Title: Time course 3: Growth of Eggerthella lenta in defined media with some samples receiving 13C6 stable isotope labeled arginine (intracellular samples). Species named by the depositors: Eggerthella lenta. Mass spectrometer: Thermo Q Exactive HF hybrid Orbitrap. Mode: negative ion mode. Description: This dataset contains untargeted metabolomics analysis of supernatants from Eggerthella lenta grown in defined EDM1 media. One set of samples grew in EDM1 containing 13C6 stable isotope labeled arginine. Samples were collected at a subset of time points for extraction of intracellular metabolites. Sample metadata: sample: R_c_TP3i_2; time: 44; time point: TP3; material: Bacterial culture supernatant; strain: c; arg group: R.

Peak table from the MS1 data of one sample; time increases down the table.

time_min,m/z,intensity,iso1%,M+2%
7.12,91.007,2.1e4,-,-
7.12,159.939,2.1e4,-,-
7.12,95.976,2.0e4,-,-
7.12,321.904,2.0e4,-,-
7.12,182.897,2.0e4,-,-
7.12,140.986,1.8e4,-,-
7.12,158.939,1.7e4,-,-
7.12,216.877,1.5e4,-,-
7.12,342.878,1.5e4,-,-
7.12,85.947,1.5e4,-,-
7.12,319.828,1.3e4,-,-
7.13,129.936,1.6e5,-,-
7.13,100.951,1.5e5,-,-
7.13,276.018,1.3e5,-,-
7.13,232.931,1.1e5,14,-
7.13,102.938,6.5e4,-,-
7.13,213.010,6.5e4,-,-
7.13,229.938,5.2e4,-,-
7.13,233.930,4.3e4,-,-
7.13,275.010,3.7e4,-,-
7.13,255.927,3.5e4,-,-
7.13,248.922,3.1e4,-,-
7.13,363.108,2.5e4,-,-
7.13,188.942,2.3e4,-,-
7.13,130.937,2.1e4,-,-
7.13,315.938,2.1e4,-,-
7.13,321.016,1.8e4,-,-
7.13,188.888,1.6e4,-,-
7.13,186.934,1.6e4,-,-
7.13,143.054,1.3e4,-,-
7.14,100.915,1.4e5,-,-
7.14,118.933,2.6e4,-,-
7.14,211.886,1.7e4,-,-
7.14,271.922,1.6e4,-,-
7.14,362.876,1.5e4,-,-
7.15,100.930,7.5e4,-,-
7.15,100.930,7.4e4,-,-
7.15,147.947,1.5e4,-,-
7.16,144.957,1.1e5,-,-
7.16,197.808,2.0e4,-,-
7.16,115.570,1.6e4,-,-
7.16,176.895,1.4e4,-,-
7.17,202.929,7.1e4,-,-
7.17,275.880,6.3e4,-,-
7.17,219.845,6.3e4,-,-
7.17,102.949,4.1e4,-,-
7.17,116.925,3.5e4,-,-
7.17,200.851,2.6e4,-,-
7.17,277.877,2.4e4,-,-
7.17,135.903,2.2e4,-,-
7.17,307.856,1.9e4,-,-
7.17,101.220,1.3e4,-,-
7.17,197.857,1.2e4,-,-
7.17,258.819,1.2e4,-,-
7.17,238.913,1.2e4,-,-
7.17,156.866,1.2e4,-,-
7.17,236.871,1.1e4,-,-
7.19,223.909,1.7e5,-,-
7.19,115.897,1.6e5,-,-
7.19,100.914,1.5e5,-,-
7.19,265.851,1.1e5,-,-
7.19,132.868,1.0e5,-,-
7.19,294.831,9.5e4,-,-
7.19,199.851,8.8e4,-,-
7.19,315.834,7.2e4,-,-
7.19,267.848,6.6e4,-,-
7.19,259.816,6.4e4,-,-
7.19,229.874,5.1e4,-,-
7.19,221.843,4.6e4,-,-
7.19,277.829,2.4e4,-,-
7.19,394.756,2.1e4,-,-
7.19,331.933,1.8e4,-,-
7.19,281.950,1.4e4,-,-
7.19,154.869,1.4e4,-,-
7.19,173.922,1.3e4,-,-
7.19,194.911,1.2e4,-,-
7.19,175.888,1.2e4,-,-
7.19,201.958,1.1e4,-,-
7.19,189.921,1.1e4,-,-
7.20,100.951,9.8e4,-,-
7.20,134.865,7.3e4,-,-
7.20,325.862,5.2e4,-,-
7.20,116.951,5.0e4,-,-
7.20,317.831,3.7e4,-,-
7.20,224.909,3.4e4,-,-
7.20,175.925,2.9e4,-,-
7.20,218.853,2.8e4,-,-
7.20,386.842,2.7e4,-,-
7.20,372.808,2.6e4,-,-
7.20,263.890,2.0e4,-,-
7.20,297.870,1.7e4,-,-
7.20,385.834,1.6e4,-,-
7.20,256.822,1.5e4,-,-
7.20,168.836,1.5e4,-,-
7.20,279.857,1.5e4,-,-
7.20,231.939,1.3e4,-,-
7.21,100.952,1.5e5,-,-
7.21,144.890,9.8e4,15,-
7.21,169.834,7.8e4,-,-
7.21,90.987,3.4e4,-,-
